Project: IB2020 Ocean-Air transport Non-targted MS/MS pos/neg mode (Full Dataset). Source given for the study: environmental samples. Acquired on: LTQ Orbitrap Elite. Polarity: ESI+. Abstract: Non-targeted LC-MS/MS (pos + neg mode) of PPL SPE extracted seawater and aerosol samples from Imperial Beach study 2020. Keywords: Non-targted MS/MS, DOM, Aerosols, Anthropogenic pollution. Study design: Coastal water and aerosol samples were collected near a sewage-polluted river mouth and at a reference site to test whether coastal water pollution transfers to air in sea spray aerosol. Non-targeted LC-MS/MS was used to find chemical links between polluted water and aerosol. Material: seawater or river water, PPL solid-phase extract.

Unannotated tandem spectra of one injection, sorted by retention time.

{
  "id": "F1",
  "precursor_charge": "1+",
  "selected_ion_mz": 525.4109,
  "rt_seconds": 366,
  "MZ": [50.041, 59.987, 65.033, 148.118, 153.951, 190.207, 206.134, 228.073, 378.264, 399.419, 400.813, 504.308],
  "abundance": [784, 815, 817, 883, 815, 970, 809, 935, 999, 909, 984, 872]
}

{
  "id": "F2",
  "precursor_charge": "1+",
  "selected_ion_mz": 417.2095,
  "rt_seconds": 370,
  "MZ": [345.187, 417.204],
  "abundance": [733, 999]
}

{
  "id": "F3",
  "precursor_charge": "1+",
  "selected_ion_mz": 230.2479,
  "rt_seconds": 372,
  "MZ": [212.237, 230.247],
  "abundance": [43, 999]
}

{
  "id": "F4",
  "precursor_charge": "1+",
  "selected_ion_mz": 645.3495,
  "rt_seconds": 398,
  "MZ": [162.090, 180.101, 206.080, 207.084, 305.182, 342.216, 358.161, 359.166, 402.237, 442.239, 484.247, 520.235, 645.343],
  "abundance": [40, 999, 183, 84, 33, 49, 34, 43, 33, 60, 48, 43, 106]
}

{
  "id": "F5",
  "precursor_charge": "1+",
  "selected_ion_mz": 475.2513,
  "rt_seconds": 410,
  "MZ": [62.009, 62.059, 63.019, 113.875, 142.892, 228.758, 344.769, 366.438, 403.228, 404.233, 436.244, 437.883, 443.108],
  "abundance": [110, 115, 132, 131, 143, 131, 137, 137, 999, 245, 137, 127, 137]
}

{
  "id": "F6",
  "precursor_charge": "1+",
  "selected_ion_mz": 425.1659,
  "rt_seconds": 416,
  "MZ": [173.065, 180.080, 190.064, 192.080, 207.091, 208.094, 209.098, 235.097, 379.149],
  "abundance": [109, 36, 32, 390, 999, 55, 30, 242, 43]
}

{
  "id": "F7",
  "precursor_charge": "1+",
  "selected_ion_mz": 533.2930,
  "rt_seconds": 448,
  "MZ": [389.249, 461.270, 462.272, 533.287],
  "abundance": [62, 702, 25, 999]
}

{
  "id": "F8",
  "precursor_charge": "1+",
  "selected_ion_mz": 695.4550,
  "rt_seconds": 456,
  "MZ": [695.302, 695.452, 695.560, 695.601, 695.666, 695.733],
  "abundance": [7, 999, 27, 30, 18, 6]
}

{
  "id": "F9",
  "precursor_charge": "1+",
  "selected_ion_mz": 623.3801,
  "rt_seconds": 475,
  "MZ": [128.875, 373.210, 374.214, 498.294, 499.297, 623.387],
  "abundance": [31, 280, 258, 694, 999, 399]
}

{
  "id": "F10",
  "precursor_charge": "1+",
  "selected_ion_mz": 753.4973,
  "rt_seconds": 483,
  "MZ": [753.493, 753.615, 753.662, 753.736],
  "abundance": [999, 24, 27, 15]
}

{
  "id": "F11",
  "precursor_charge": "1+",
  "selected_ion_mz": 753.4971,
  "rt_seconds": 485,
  "MZ": [83.945, 753.493],
  "abundance": [6, 999]
}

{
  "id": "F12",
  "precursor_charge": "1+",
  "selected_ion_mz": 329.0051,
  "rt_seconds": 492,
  "MZ": [53.960, 80.882, 94.093, 98.984, 182.842, 203.894, 212.194, 286.288, 299.021, 301.196],
  "abundance": [430, 442, 388, 999, 411, 417, 734, 478, 447, 529]
}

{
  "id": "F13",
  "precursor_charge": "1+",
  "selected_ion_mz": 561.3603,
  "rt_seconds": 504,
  "MZ": [561.358, 561.422, 561.486, 561.514],
  "abundance": [999, 15, 10, 11]
}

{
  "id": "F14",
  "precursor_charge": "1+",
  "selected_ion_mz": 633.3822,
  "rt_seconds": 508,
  "MZ": [200.237, 561.358, 562.362, 633.379],
  "abundance": [33, 332, 89, 999]
}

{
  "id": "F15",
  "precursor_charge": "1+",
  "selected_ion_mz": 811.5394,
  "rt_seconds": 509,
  "MZ": [811.536, 811.667, 811.724, 811.806],
  "abundance": [999, 34, 30, 17]
}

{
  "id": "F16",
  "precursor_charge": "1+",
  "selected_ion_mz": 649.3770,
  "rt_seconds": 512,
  "MZ": [505.331, 506.336, 577.353, 578.356, 579.359, 649.373],
  "abundance": [58, 25, 619, 315, 58, 999]
}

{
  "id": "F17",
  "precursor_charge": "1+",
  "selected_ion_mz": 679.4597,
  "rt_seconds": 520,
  "MZ": [679.313, 679.457, 679.557, 679.601, 679.666, 679.726],
  "abundance": [7, 999, 32, 32, 17, 5]
}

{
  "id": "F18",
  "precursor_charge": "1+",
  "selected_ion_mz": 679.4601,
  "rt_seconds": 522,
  "MZ": [679.458, 679.554, 679.601, 679.666],
  "abundance": [999, 21, 22, 15]
}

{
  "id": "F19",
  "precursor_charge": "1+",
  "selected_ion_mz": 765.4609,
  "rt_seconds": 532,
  "MZ": [100.076, 152.021, 157.064, 215.046, 221.056, 278.300, 321.716, 540.351, 574.828, 589.394, 632.112, 693.433],
  "abundance": [215, 239, 220, 218, 233, 254, 244, 258, 338, 258, 237, 999]
}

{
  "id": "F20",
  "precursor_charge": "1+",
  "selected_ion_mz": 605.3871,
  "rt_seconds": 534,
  "MZ": [605.384, 605.503, 605.559, 605.609],
  "abundance": [999, 21, 14, 6]
}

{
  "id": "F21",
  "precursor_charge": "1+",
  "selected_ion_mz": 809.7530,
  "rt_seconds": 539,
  "MZ": [89.941, 120.894, 161.891, 189.798, 201.858, 228.260, 242.268, 303.155, 356.141, 385.223, 389.213, 424.283, 486.719, 590.024, 680.687, 737.462, 748.552, 751.470],
  "abundance": [332, 87, 83, 90, 91, 134, 121, 88, 90, 100, 98, 84, 86, 89, 84, 999, 93, 84]
}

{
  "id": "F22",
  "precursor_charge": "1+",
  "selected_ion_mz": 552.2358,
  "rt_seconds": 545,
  "MZ": [61.043, 153.846, 205.084, 214.911, 240.044, 242.272, 266.285, 284.293, 303.951, 308.295, 326.303, 340.320, 340.792, 386.970, 427.932, 475.467, 498.043, 534.518],
  "abundance": [80, 82, 85, 86, 87, 83, 100, 131, 86, 244, 999, 106, 89, 94, 81, 81, 81, 337]
}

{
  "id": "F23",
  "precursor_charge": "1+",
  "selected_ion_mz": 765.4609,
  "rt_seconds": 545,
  "MZ": [77.047, 85.050, 621.408, 693.436, 694.439, 765.458],
  "abundance": [24, 41, 32, 505, 124, 999]
}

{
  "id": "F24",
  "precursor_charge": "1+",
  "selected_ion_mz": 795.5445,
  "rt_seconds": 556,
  "MZ": [795.356, 795.540, 795.670, 795.723, 795.802, 795.881],
  "abundance": [5, 999, 21, 24, 15, 6]
}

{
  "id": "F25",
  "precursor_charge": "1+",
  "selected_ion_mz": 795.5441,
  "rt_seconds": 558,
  "MZ": [795.357, 795.541, 795.667, 795.724, 795.805],
  "abundance": [5, 999, 21, 25, 13]
}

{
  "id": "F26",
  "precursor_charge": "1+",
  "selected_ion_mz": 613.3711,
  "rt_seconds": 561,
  "MZ": [613.369, 613.453, 613.493, 613.547],
  "abundance": [999, 21, 25, 15]
}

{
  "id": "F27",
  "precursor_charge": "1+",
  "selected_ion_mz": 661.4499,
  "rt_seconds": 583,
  "MZ": [619.400, 661.447],
  "abundance": [7, 999]
}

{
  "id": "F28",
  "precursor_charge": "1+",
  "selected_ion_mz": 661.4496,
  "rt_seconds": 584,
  "MZ": [619.400, 661.448],
  "abundance": [6, 999]
}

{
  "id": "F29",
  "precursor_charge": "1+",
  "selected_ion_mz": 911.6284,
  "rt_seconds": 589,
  "MZ": [911.623, 911.778, 911.849, 911.947],
  "abundance": [999, 32, 33, 17]
}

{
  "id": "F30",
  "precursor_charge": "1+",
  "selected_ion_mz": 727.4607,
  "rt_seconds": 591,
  "MZ": [80.939, 727.456],
  "abundance": [20, 999]
}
